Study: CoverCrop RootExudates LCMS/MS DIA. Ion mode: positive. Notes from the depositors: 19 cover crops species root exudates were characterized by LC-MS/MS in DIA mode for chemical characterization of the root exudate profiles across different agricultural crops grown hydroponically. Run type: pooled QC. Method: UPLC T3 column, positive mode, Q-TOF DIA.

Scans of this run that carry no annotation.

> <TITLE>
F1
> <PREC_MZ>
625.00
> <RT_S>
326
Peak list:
84.960,83%;
86.097,12%;
91.055,24%;
97.969,18%;
100.077,10%;
105.070,9%;
112.112,9%;
114.091,12%;
128.063,9%;
140.070,12%;
149.024,17%;
160.063,14%;
175.086,16%;
201.047,40%;
207.066,10%;
226.159,10%;
233.163,12%;
238.160,11%;
247.217,9%;
257.166,24%;
262.162,10%;
265.108,12%;
279.093,46%;
321.168,10%;
349.198,13%;
363.142,44%;
367.209,10%;
375.235,14%;
493.297,10%;
494.269,100%;
494.771,39%;
495.268,12%;
518.860,11%;
533.171,15%;
604.895,19%;
605.400,14%

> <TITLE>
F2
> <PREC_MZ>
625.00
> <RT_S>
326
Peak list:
84.960,62%;
86.097,12%;
91.055,24%;
96.962,9%;
97.969,13%;
105.071,8%;
114.092,12%;
115.055,8%;
133.088,9%;
140.070,11%;
149.024,16%;
166.090,7%;
201.047,38%;
207.068,11%;
226.161,10%;
233.166,14%;
238.162,9%;
247.218,8%;
257.167,14%;
262.167,8%;
279.093,36%;
280.098,8%;
293.172,7%;
301.074,7%;
321.169,10%;
349.199,8%;
363.142,35%;
367.209,8%;
375.238,10%;
494.269,100%;
494.770,44%;
495.273,16%;
518.860,9%;
533.171,16%;
604.897,19%;
605.396,10%

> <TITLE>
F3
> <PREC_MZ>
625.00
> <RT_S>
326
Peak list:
84.960,62%;
86.097,12%;
91.054,20%;
96.962,7%;
97.969,13%;
98.964,7%;
105.071,7%;
114.091,12%;
119.088,8%;
133.084,8%;
149.024,13%;
166.087,7%;
201.046,36%;
207.066,9%;
226.158,7%;
233.164,13%;
238.160,11%;
247.217,10%;
257.166,8%;
279.094,36%;
307.151,8%;
321.169,8%;
347.183,7%;
349.197,8%;
363.142,25%;
365.193,7%;
367.210,9%;
375.236,10%;
494.269,100%;
494.772,48%;
495.272,13%;
501.261,9%;
518.859,10%;
533.171,18%;
604.896,18%;
605.396,13%

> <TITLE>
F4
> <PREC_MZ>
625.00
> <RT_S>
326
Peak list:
84.960,81%;
86.097,14%;
91.055,32%;
96.962,10%;
97.969,16%;
100.077,10%;
105.070,10%;
112.113,10%;
115.054,9%;
123.082,10%;
133.087,9%;
149.024,17%;
201.047,45%;
207.066,14%;
226.162,11%;
230.192,9%;
233.165,15%;
238.159,13%;
247.218,18%;
279.094,57%;
301.076,11%;
321.168,10%;
349.199,12%;
363.142,33%;
365.194,12%;
367.209,10%;
375.236,19%;
493.301,11%;
494.269,100%;
494.772,47%;
495.270,15%;
501.256,10%;
518.862,14%;
533.169,21%;
604.895,26%;
605.397,17%

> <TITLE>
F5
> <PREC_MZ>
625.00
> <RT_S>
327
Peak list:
84.960,100%;
86.097,13%;
91.055,33%;
97.970,22%;
100.076,13%;
105.070,12%;
114.092,25%;
115.055,13%;
123.081,14%;
140.069,12%;
149.023,17%;
165.137,11%;
201.047,62%;
207.066,13%;
222.129,12%;
230.191,14%;
233.164,19%;
238.160,21%;
247.218,29%;
279.094,64%;
301.075,15%;
321.169,14%;
349.197,18%;
363.142,24%;
365.194,15%;
375.236,22%;
479.155,11%;
493.298,11%;
494.269,90%;
494.771,40%;
495.270,13%;
501.259,14%;
518.860,17%;
533.171,26%;
604.896,35%;
605.397,24%

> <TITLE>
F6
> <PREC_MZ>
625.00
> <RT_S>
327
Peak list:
84.960,100%;
91.054,31%;
97.969,19%;
100.076,12%;
105.072,13%;
112.114,11%;
114.092,18%;
115.056,11%;
123.081,12%;
149.024,18%;
165.138,12%;
201.048,55%;
207.069,11%;
222.126,12%;
226.158,12%;
230.192,13%;
238.160,21%;
240.175,15%;
247.217,34%;
265.109,14%;
279.093,70%;
279.159,11%;
301.074,15%;
321.169,12%;
349.199,13%;
363.143,26%;
365.194,16%;
375.236,30%;
493.299,12%;
494.268,40%;
494.773,22%;
501.261,14%;
518.861,17%;
533.172,19%;
604.897,38%;
605.397,28%

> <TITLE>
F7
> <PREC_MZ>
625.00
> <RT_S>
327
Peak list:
84.960,100%;
91.054,21%;
97.969,18%;
105.071,11%;
112.112,10%;
114.092,16%;
115.054,12%;
123.080,11%;
149.023,14%;
165.139,16%;
201.047,64%;
207.066,14%;
221.114,11%;
222.131,15%;
223.134,13%;
226.161,11%;
230.192,12%;
238.162,20%;
240.175,16%;
247.217,35%;
265.107,11%;
279.093,54%;
301.074,12%;
337.143,12%;
349.195,16%;
363.141,25%;
365.193,15%;
367.209,18%;
375.233,22%;
493.297,13%;
494.268,22%;
494.771,13%;
518.859,18%;
519.356,11%;
604.897,40%;
605.396,25%

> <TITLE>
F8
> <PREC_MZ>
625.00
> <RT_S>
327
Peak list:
83.060,12%;
84.960,100%;
91.055,20%;
96.962,11%;
97.969,24%;
105.071,12%;
114.090,14%;
115.054,12%;
123.081,12%;
149.024,15%;
165.140,14%;
201.048,61%;
207.066,14%;
223.136,13%;
226.159,12%;
238.160,18%;
240.173,19%;
247.219,34%;
279.094,64%;
280.098,12%;
301.075,13%;
321.167,12%;
349.198,17%;
363.142,34%;
365.194,16%;
367.208,16%;
369.169,15%;
375.235,26%;
479.158,11%;
493.297,13%;
494.268,13%;
518.859,18%;
519.359,14%;
604.895,39%;
605.398,30%;
605.898,12%

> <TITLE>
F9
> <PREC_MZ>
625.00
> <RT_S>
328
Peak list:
83.061,12%;
84.960,100%;
91.055,25%;
97.969,25%;
100.077,15%;
105.071,13%;
114.092,20%;
115.054,12%;
123.081,14%;
149.023,19%;
201.047,70%;
207.066,15%;
223.135,12%;
226.160,13%;
229.139,12%;
238.158,16%;
240.174,26%;
247.216,33%;
265.107,13%;
279.093,75%;
280.097,15%;
292.232,12%;
293.175,12%;
301.076,14%;
349.197,18%;
363.143,46%;
365.196,14%;
367.211,16%;
369.169,21%;
375.235,31%;
479.153,14%;
493.293,12%;
518.859,24%;
519.358,13%;
604.896,51%;
605.397,35%

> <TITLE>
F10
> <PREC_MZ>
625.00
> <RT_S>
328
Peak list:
84.960,100%;
91.055,24%;
93.070,12%;
96.962,13%;
97.969,24%;
100.077,13%;
105.070,16%;
112.112,12%;
114.091,22%;
123.081,17%;
140.069,14%;
149.024,15%;
201.046,66%;
207.064,12%;
226.158,14%;
230.192,13%;
238.158,21%;
240.171,13%;
247.217,18%;
265.109,15%;
279.094,77%;
292.229,14%;
301.076,19%;
321.166,15%;
349.198,20%;
351.214,13%;
363.141,56%;
365.191,16%;
367.210,16%;
369.168,22%;
375.236,36%;
518.858,18%;
519.359,14%;
604.897,55%;
605.396,33%;
605.897,14%

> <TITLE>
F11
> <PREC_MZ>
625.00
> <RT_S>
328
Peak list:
84.960,100%;
91.053,16%;
93.071,10%;
97.969,21%;
100.075,11%;
105.071,10%;
114.092,15%;
119.087,9%;
140.069,13%;
149.025,15%;
201.045,47%;
207.066,13%;
221.114,10%;
226.160,11%;
235.132,10%;
238.160,19%;
240.176,17%;
265.104,10%;
279.093,55%;
293.173,9%;
301.076,10%;
321.166,11%;
337.142,19%;
347.183,10%;
349.197,17%;
363.141,69%;
364.144,12%;
365.194,9%;
367.209,15%;
369.169,27%;
375.236,29%;
479.157,16%;
518.856,15%;
519.364,10%;
604.896,38%;
605.398,28%

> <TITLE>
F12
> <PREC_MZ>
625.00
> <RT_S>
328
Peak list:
84.960,100%;
91.055,22%;
97.969,24%;
105.070,14%;
112.112,12%;
114.092,16%;
115.054,12%;
140.068,15%;
149.024,16%;
201.047,60%;
207.066,16%;
226.161,12%;
229.141,11%;
238.158,18%;
240.174,15%;
265.108,14%;
279.093,58%;
279.158,12%;
280.099,11%;
301.079,19%;
337.139,18%;
347.181,10%;
349.198,16%;
363.142,97%;
364.146,16%;
365.194,15%;
367.209,19%;
369.170,20%;
375.235,30%;
376.203,12%;
479.155,15%;
493.296,13%;
518.860,22%;
519.357,12%;
604.897,44%;
605.398,33%

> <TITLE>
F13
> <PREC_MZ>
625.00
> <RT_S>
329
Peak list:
84.960,93%;
91.055,19%;
97.968,18%;
100.075,10%;
105.070,10%;
112.112,10%;
114.093,21%;
140.068,12%;
149.025,12%;
201.047,47%;
207.066,14%;
226.160,13%;
228.169,9%;
238.159,18%;
240.175,13%;
265.110,9%;
279.094,48%;
293.173,11%;
301.076,11%;
305.105,11%;
307.154,8%;
337.138,11%;
347.184,10%;
349.200,19%;
363.142,100%;
364.143,10%;
367.212,16%;
369.169,14%;
375.236,31%;
376.205,16%;
479.153,13%;
493.298,10%;
518.860,17%;
519.358,12%;
604.896,24%;
605.399,22%

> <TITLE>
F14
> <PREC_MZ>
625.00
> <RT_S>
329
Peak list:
84.960,99%;
91.053,16%;
97.968,16%;
100.076,10%;
105.071,13%;
112.112,10%;
114.092,21%;
115.054,10%;
149.023,13%;
201.046,51%;
207.065,15%;
211.091,12%;
221.116,12%;
226.159,13%;
238.159,15%;
279.094,61%;
296.201,62%;
297.203,12%;
301.075,13%;
311.180,13%;
337.142,10%;
347.184,11%;
349.197,18%;
363.143,100%;
364.147,14%;
365.193,10%;
367.205,11%;
367.219,11%;
375.236,33%;
479.150,13%;
493.293,10%;
518.860,14%;
519.360,10%;
604.897,35%;
605.395,22%;
605.900,11%

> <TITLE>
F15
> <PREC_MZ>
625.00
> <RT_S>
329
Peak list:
84.960,37%;
91.054,8%;
97.969,9%;
98.963,4%;
100.076,5%;
105.069,4%;
112.113,4%;
114.092,8%;
140.070,6%;
149.023,6%;
201.047,23%;
207.066,5%;
211.088,4%;
229.102,5%;
240.176,5%;
265.108,4%;
279.094,26%;
281.177,4%;
293.172,4%;
296.202,100%;
297.204,17%;
309.168,4%;
311.177,6%;
347.183,4%;
349.198,7%;
363.142,34%;
364.145,5%;
367.209,7%;
375.235,11%;
451.280,5%;
479.154,6%;
493.303,4%;
518.860,7%;
577.394,4%;
604.898,11%;
605.398,8%

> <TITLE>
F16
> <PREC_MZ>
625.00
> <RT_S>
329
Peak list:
84.960,15%;
91.055,3%;
97.969,4%;
100.076,2%;
105.070,2%;
112.114,2%;
114.091,3%;
149.024,3%;
193.086,2%;
201.046,10%;
207.067,3%;
211.092,6%;
229.100,4%;
230.192,2%;
238.157,2%;
279.094,11%;
281.178,3%;
296.201,100%;
297.204,20%;
298.206,2%;
301.076,2%;
311.179,6%;
323.182,2%;
349.197,3%;
363.141,13%;
364.146,2%;
365.191,2%;
367.208,2%;
375.235,4%;
376.207,2%;
389.217,2%;
451.278,2%;
479.156,3%;
518.862,3%;
604.893,3%;
605.398,2%

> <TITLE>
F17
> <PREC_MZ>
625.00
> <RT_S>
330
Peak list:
84.960,5%;
97.970,1%;
113.017,2%;
114.092,1%;
191.073,1%;
193.087,2%;
194.097,1%;
201.047,3%;
211.091,9%;
229.101,7%;
279.094,3%;
281.177,3%;
296.201,100%;
297.204,21%;
298.208,2%;
311.179,10%;
312.183,2%;
349.199,1%;
363.141,5%;
375.236,1%;
479.154,1%;
516.281,2%

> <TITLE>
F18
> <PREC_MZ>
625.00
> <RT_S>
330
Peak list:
84.960,6%;
91.054,1%;
97.970,1%;
113.017,3%;
114.092,1%;
149.023,1%;
191.075,1%;
193.085,2%;
194.095,1%;
201.047,3%;
207.067,1%;
210.092,1%;
211.090,11%;
229.101,8%;
279.092,3%;
281.177,4%;
293.172,1%;
296.201,100%;
297.204,21%;
298.208,2%;
305.184,1%;
311.179,12%;
312.185,2%;
349.200,1%;
363.142,7%;
375.235,1%;
479.154,1%;
516.283,4%;
516.786,2%

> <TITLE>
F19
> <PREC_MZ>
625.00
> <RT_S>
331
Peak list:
84.960,8%;
91.054,2%;
97.969,2%;
113.017,3%;
114.091,1%;
149.024,1%;
191.072,1%;
192.081,1%;
193.085,2%;
194.095,1%;
201.046,5%;
207.066,1%;
211.091,12%;
212.095,1%;
226.159,1%;
229.100,9%;
265.108,1%;
279.093,5%;
281.177,3%;
293.171,1%;
296.201,100%;
297.204,20%;
298.207,1%;
305.178,1%;
311.179,14%;
312.183,3%;
347.184,1%;
349.198,2%;
363.142,10%;
364.146,1%;
375.235,1%;
479.153,2%;
516.281,8%;
516.782,3%;
517.286,1%;
575.395,1%

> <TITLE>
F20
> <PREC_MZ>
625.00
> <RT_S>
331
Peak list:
84.960,14%;
91.054,2%;
97.969,2%;
100.076,2%;
105.071,2%;
113.017,3%;
114.091,2%;
140.069,2%;
149.024,2%;
193.086,2%;
201.048,9%;
207.066,3%;
211.091,13%;
229.101,10%;
247.059,2%;
277.141,2%;
279.094,8%;
281.177,4%;
296.201,100%;
297.204,19%;
301.077,2%;
305.182,2%;
311.180,16%;
312.182,2%;
347.184,2%;
349.200,2%;
352.210,2%;
363.142,17%;
364.145,3%;
365.195,2%;
375.237,3%;
479.154,4%;
516.283,17%;
516.783,8%;
517.289,3%;
575.397,2%

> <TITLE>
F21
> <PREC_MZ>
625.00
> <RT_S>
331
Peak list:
84.960,22%;
91.054,3%;
97.970,5%;
113.017,3%;
114.092,4%;
133.085,3%;
140.069,3%;
149.023,5%;
193.084,3%;
201.047,13%;
207.066,3%;
211.091,13%;
229.101,8%;
247.058,4%;
265.109,4%;
279.094,14%;
281.178,4%;
291.205,3%;
296.201,100%;
297.204,19%;
305.102,3%;
305.181,3%;
311.179,16%;
312.184,3%;
347.183,4%;
349.197,5%;
352.211,4%;
363.141,33%;
364.147,5%;
365.191,3%;
375.235,4%;
479.154,9%;
516.281,30%;
516.783,16%;
517.283,3%;
575.402,3%

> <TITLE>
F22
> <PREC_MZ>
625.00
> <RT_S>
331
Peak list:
84.960,47%;
91.054,7%;
97.969,9%;
112.111,5%;
114.092,9%;
140.068,7%;
149.024,10%;
201.047,30%;
207.064,7%;
211.089,13%;
229.100,10%;
247.056,7%;
265.107,8%;
277.142,7%;
279.094,30%;
291.204,10%;
296.201,100%;
297.204,18%;
301.075,7%;
305.103,5%;
311.178,18%;
347.183,8%;
349.197,9%;
352.210,10%;
363.142,72%;
364.147,11%;
375.237,10%;
389.212,6%;
431.226,6%;
479.152,15%;
516.282,58%;
516.784,25%;
517.287,7%;
523.271,8%;
575.398,9%;
575.901,5%

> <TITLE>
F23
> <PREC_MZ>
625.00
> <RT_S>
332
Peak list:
84.959,66%;
91.054,13%;
97.969,13%;
100.076,8%;
112.113,8%;
114.092,14%;
149.024,16%;
201.047,39%;
207.065,12%;
211.093,9%;
226.158,7%;
229.141,8%;
247.058,10%;
265.107,12%;
277.140,9%;
279.093,38%;
291.204,19%;
296.201,64%;
297.204,12%;
301.074,10%;
311.178,12%;
347.181,12%;
349.200,12%;
352.210,12%;
363.142,100%;
364.145,16%;
365.197,10%;
375.236,10%;
389.211,10%;
431.223,10%;
479.151,22%;
516.281,57%;
516.784,20%;
523.270,12%;
575.397,16%;
575.902,9%

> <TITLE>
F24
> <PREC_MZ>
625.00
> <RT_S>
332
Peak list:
84.960,69%;
91.054,13%;
96.961,7%;
97.969,16%;
100.076,10%;
114.093,17%;
140.069,9%;
149.023,18%;
201.047,45%;
207.065,15%;
235.132,7%;
247.059,12%;
265.107,13%;
277.141,8%;
279.094,46%;
291.205,25%;
296.201,27%;
301.076,8%;
305.099,12%;
347.184,11%;
349.198,15%;
351.177,9%;
352.212,13%;
363.142,100%;
364.145,13%;
365.195,9%;
375.230,9%;
376.207,8%;
389.213,8%;
431.224,11%;
479.153,23%;
516.282,34%;
516.782,15%;
523.276,8%;
575.398,13%;
575.901,8%

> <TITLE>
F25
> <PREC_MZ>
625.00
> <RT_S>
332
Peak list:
84.960,82%;
91.054,15%;
97.969,17%;
100.076,12%;
107.050,8%;
114.092,15%;
119.086,9%;
133.103,8%;
149.023,19%;
152.108,8%;
201.047,36%;
207.066,15%;
235.131,7%;
247.059,12%;
265.108,16%;
277.141,12%;
279.094,42%;
291.204,23%;
296.202,15%;
301.076,9%;
347.181,11%;
349.199,12%;
352.212,9%;
363.142,100%;
364.146,16%;
367.210,10%;
375.235,12%;
376.207,8%;
431.225,19%;
479.152,24%;
516.280,19%;
516.786,11%;
518.855,8%;
523.271,10%;
575.401,15%;
575.901,9%

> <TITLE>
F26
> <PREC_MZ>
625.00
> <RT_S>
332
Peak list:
77.039,11%;
84.960,95%;
91.055,17%;
96.963,11%;
97.968,16%;
98.961,9%;
100.076,13%;
105.071,13%;
114.090,15%;
115.056,9%;
140.068,10%;
149.024,23%;
201.046,59%;
207.066,21%;
247.058,11%;
249.147,9%;
265.107,15%;
277.142,15%;
279.094,67%;
280.098,12%;
291.206,24%;
296.201,10%;
301.075,15%;
347.182,12%;
349.198,17%;
351.212,10%;
363.142,100%;
364.147,17%;
367.208,10%;
375.237,10%;
431.228,16%;
479.155,25%;
516.279,11%;
575.401,23%;
575.903,11%;
577.396,10%

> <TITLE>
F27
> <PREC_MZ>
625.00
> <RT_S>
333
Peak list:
84.960,100%;
91.053,12%;
96.962,10%;
97.969,21%;
98.964,12%;
100.076,12%;
114.091,14%;
115.054,9%;
119.086,10%;
140.068,11%;
149.024,18%;
201.046,45%;
207.065,16%;
229.141,11%;
235.132,9%;
247.059,12%;
265.109,15%;
277.141,14%;
279.094,53%;
291.205,14%;
296.202,9%;
301.079,13%;
347.181,11%;
349.199,17%;
363.141,80%;
365.194,11%;
367.207,19%;
375.232,9%;
413.121,12%;
431.223,19%;
479.152,20%;
564.364,11%;
575.388,11%;
575.411,9%;
575.904,14%;
577.394,12%

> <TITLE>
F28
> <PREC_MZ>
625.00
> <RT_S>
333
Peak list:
77.040,9%;
84.960,100%;
91.054,18%;
93.071,9%;
97.969,19%;
100.076,11%;
105.069,12%;
114.093,24%;
123.080,10%;
140.069,13%;
149.025,24%;
201.047,59%;
207.065,18%;
235.133,10%;
247.063,10%;
265.109,17%;
277.143,13%;
279.094,59%;
291.203,10%;
301.076,12%;
347.179,10%;
349.198,22%;
351.216,9%;
363.142,82%;
364.146,12%;
365.192,10%;
367.209,24%;
375.234,12%;
413.117,10%;
419.263,10%;
431.226,14%;
464.312,11%;
479.152,18%;
564.363,16%;
575.400,19%;
575.899,15%

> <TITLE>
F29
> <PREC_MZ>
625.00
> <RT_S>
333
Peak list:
84.960,100%;
91.055,16%;
96.961,10%;
97.969,17%;
98.962,9%;
100.076,12%;
105.069,11%;
114.092,23%;
115.055,11%;
149.024,17%;
201.047,51%;
207.067,17%;
230.192,9%;
235.134,10%;
242.193,12%;
265.109,16%;
277.143,17%;
279.093,65%;
301.076,11%;
307.151,10%;
347.182,13%;
349.198,17%;
351.215,14%;
363.141,66%;
364.143,11%;
367.210,31%;
413.121,17%;
419.262,11%;
431.228,14%;
464.311,10%;
479.150,18%;
537.323,9%;
564.366,19%;
575.401,26%;
575.901,19%;
577.396,10%

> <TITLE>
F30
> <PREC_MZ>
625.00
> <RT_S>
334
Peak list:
84.960,100%;
91.054,20%;
96.962,11%;
97.969,22%;
100.076,15%;
105.070,13%;
112.113,13%;
114.091,20%;
115.056,10%;
140.069,14%;
149.022,18%;
201.047,56%;
207.066,16%;
211.062,10%;
229.143,10%;
265.106,16%;
277.140,14%;
279.093,65%;
279.157,9%;
280.096,10%;
301.076,12%;
347.184,14%;
349.198,20%;
363.142,60%;
367.210,33%;
389.216,11%;
413.121,18%;
419.262,17%;
427.149,11%;
431.229,12%;
464.310,13%;
479.153,22%;
564.360,17%;
575.399,22%;
575.899,16%;
577.394,11%

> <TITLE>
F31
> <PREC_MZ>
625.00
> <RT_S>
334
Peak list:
77.039,10%;
84.960,100%;
91.054,18%;
96.961,11%;
97.969,18%;
100.077,12%;
105.071,11%;
107.049,9%;
112.113,10%;
114.092,19%;
119.087,10%;
123.080,11%;
140.069,10%;
149.024,23%;
201.047,48%;
207.065,19%;
229.139,9%;
265.106,14%;
277.139,12%;
279.095,60%;
291.159,10%;
301.076,13%;
307.155,9%;
334.108,11%;
347.182,12%;
349.197,19%;
351.214,14%;
363.142,47%;
365.192,12%;
367.209,26%;
419.264,17%;
464.310,10%;
479.154,20%;
564.366,17%;
575.400,23%;
575.903,18%

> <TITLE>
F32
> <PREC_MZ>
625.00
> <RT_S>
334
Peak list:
84.960,100%;
91.054,17%;
96.961,9%;
97.969,19%;
98.962,11%;
100.076,13%;
105.070,15%;
112.112,11%;
114.091,17%;
121.102,9%;
123.080,12%;
140.068,14%;
149.024,21%;
201.047,58%;
207.065,22%;
229.143,11%;
265.110,20%;
277.141,14%;
279.094,61%;
285.185,11%;
301.080,11%;
305.099,10%;
334.106,11%;
347.184,15%;
349.198,20%;
363.143,41%;
365.195,12%;
367.210,20%;
413.120,12%;
419.261,18%;
431.225,10%;
462.808,9%;
479.155,31%;
564.365,15%;
575.403,25%;
575.901,15%

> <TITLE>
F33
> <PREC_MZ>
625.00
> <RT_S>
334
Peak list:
84.960,100%;
91.055,19%;
93.070,10%;
97.968,18%;
100.076,12%;
105.069,12%;
112.114,14%;
114.092,25%;
115.055,12%;
117.057,10%;
119.086,11%;
123.080,11%;
140.069,11%;
149.024,24%;
201.046,55%;
207.066,21%;
265.106,16%;
277.140,14%;
279.093,55%;
301.075,13%;
334.108,13%;
347.184,12%;
349.198,24%;
363.143,36%;
365.193,14%;
367.210,20%;
391.176,13%;
398.218,10%;
413.123,13%;
419.262,15%;
431.226,12%;
479.153,24%;
537.326,10%;
564.364,13%;
575.400,23%;
575.902,12%

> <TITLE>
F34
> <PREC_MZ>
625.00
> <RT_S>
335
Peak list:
84.960,100%;
91.055,21%;
96.962,12%;
97.970,23%;
100.076,11%;
104.050,17%;
105.070,12%;
112.114,11%;
114.092,24%;
123.081,14%;
140.068,15%;
149.024,19%;
201.048,56%;
207.065,21%;
229.146,11%;
242.191,12%;
265.108,18%;
277.142,11%;
279.094,60%;
291.161,13%;
301.076,12%;
324.232,15%;
347.185,13%;
349.198,26%;
363.140,23%;
363.154,13%;
367.211,17%;
396.273,11%;
398.220,16%;
413.120,13%;
419.261,25%;
431.225,19%;
479.152,25%;
531.391,16%;
575.401,26%;
575.902,16%

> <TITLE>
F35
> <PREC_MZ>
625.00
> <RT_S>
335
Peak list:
84.960,100%;
91.054,20%;
96.963,11%;
97.968,17%;
98.961,11%;
100.076,10%;
104.052,12%;
105.070,11%;
112.111,10%;
114.092,21%;
117.058,13%;
119.087,10%;
140.069,12%;
149.024,20%;
201.047,56%;
207.067,20%;
221.115,10%;
265.108,18%;
277.143,14%;
279.094,61%;
301.078,14%;
324.233,21%;
347.182,10%;
349.201,21%;
363.144,36%;
398.219,20%;
413.123,13%;
419.265,23%;
431.224,13%;
462.809,11%;
478.234,12%;
479.154,27%;
531.391,21%;
538.294,20%;
575.401,29%;
575.902,16%

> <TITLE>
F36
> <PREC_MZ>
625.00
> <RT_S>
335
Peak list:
84.960,100%;
91.055,17%;
97.968,17%;
100.076,11%;
104.049,13%;
112.111,11%;
114.092,23%;
115.055,11%;
140.069,13%;
149.024,21%;
201.046,51%;
207.066,20%;
265.108,16%;
277.139,10%;
279.094,59%;
301.076,12%;
324.231,31%;
347.184,13%;
349.198,19%;
351.212,11%;
363.142,21%;
367.210,11%;
396.274,12%;
398.220,22%;
413.122,15%;
418.331,13%;
419.261,22%;
431.225,16%;
462.806,11%;
478.238,21%;
479.154,21%;
531.385,22%;
538.295,31%;
538.800,14%;
575.400,23%;
575.903,17%

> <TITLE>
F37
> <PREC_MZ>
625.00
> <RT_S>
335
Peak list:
84.960,100%;
91.055,23%;
97.969,21%;
100.076,14%;
104.049,13%;
105.068,14%;
114.092,17%;
140.068,15%;
149.023,20%;
201.047,57%;
207.065,24%;
221.120,11%;
238.160,11%;
240.174,15%;
265.109,19%;
277.143,11%;
279.093,64%;
301.077,14%;
324.234,34%;
349.199,21%;
351.215,13%;
363.137,17%;
365.195,14%;
396.273,27%;
398.221,20%;
413.120,26%;
418.335,14%;
419.262,24%;
431.223,14%;
478.235,25%;
479.153,21%;
531.390,23%;
538.295,49%;
538.796,25%;
575.399,24%;
575.901,11%

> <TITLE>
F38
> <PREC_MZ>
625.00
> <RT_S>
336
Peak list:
84.960,100%;
91.054,22%;
97.970,24%;
100.077,14%;
105.070,12%;
114.092,21%;
115.055,12%;
119.085,12%;
140.069,15%;
149.023,21%;
174.056,14%;
201.046,55%;
207.066,22%;
228.176,12%;
240.176,21%;
265.107,18%;
279.094,65%;
301.075,13%;
321.170,12%;
324.232,34%;
349.198,23%;
363.145,25%;
396.274,28%;
398.219,22%;
413.122,26%;
418.332,18%;
419.261,30%;
478.237,19%;
479.152,23%;
531.385,21%;
538.295,87%;
538.795,39%;
539.298,15%;
563.181,14%;
575.400,21%;
575.897,11%

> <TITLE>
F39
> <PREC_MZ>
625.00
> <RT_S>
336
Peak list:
84.960,93%;
91.055,16%;
97.969,20%;
112.113,11%;
114.092,18%;
119.086,10%;
140.070,12%;
149.024,25%;
174.056,12%;
201.047,50%;
207.065,23%;
238.161,10%;
240.175,22%;
265.107,16%;
277.147,11%;
279.094,50%;
301.077,11%;
324.231,18%;
349.198,21%;
351.216,10%;
363.141,20%;
396.273,26%;
398.216,12%;
413.122,18%;
418.331,12%;
419.261,26%;
462.810,11%;
478.235,14%;
479.153,23%;
505.373,11%;
538.296,100%;
538.798,48%;
539.297,16%;
563.182,19%;
575.401,20%;
575.899,11%

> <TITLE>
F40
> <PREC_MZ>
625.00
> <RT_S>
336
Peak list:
84.960,86%;
91.054,13%;
97.969,16%;
114.092,16%;
140.068,9%;
149.024,27%;
174.056,11%;
201.047,47%;
207.066,26%;
229.048,10%;
240.175,25%;
265.108,21%;
277.144,12%;
279.093,55%;
293.174,9%;
301.073,11%;
324.232,14%;
349.198,22%;
351.215,11%;
363.142,18%;
365.194,10%;
396.274,21%;
403.099,10%;
413.119,14%;
419.261,18%;
462.809,13%;
478.240,9%;
479.150,19%;
505.375,18%;
535.286,13%;
538.296,100%;
538.798,51%;
539.295,16%;
563.183,23%;
575.399,14%;
575.903,11%
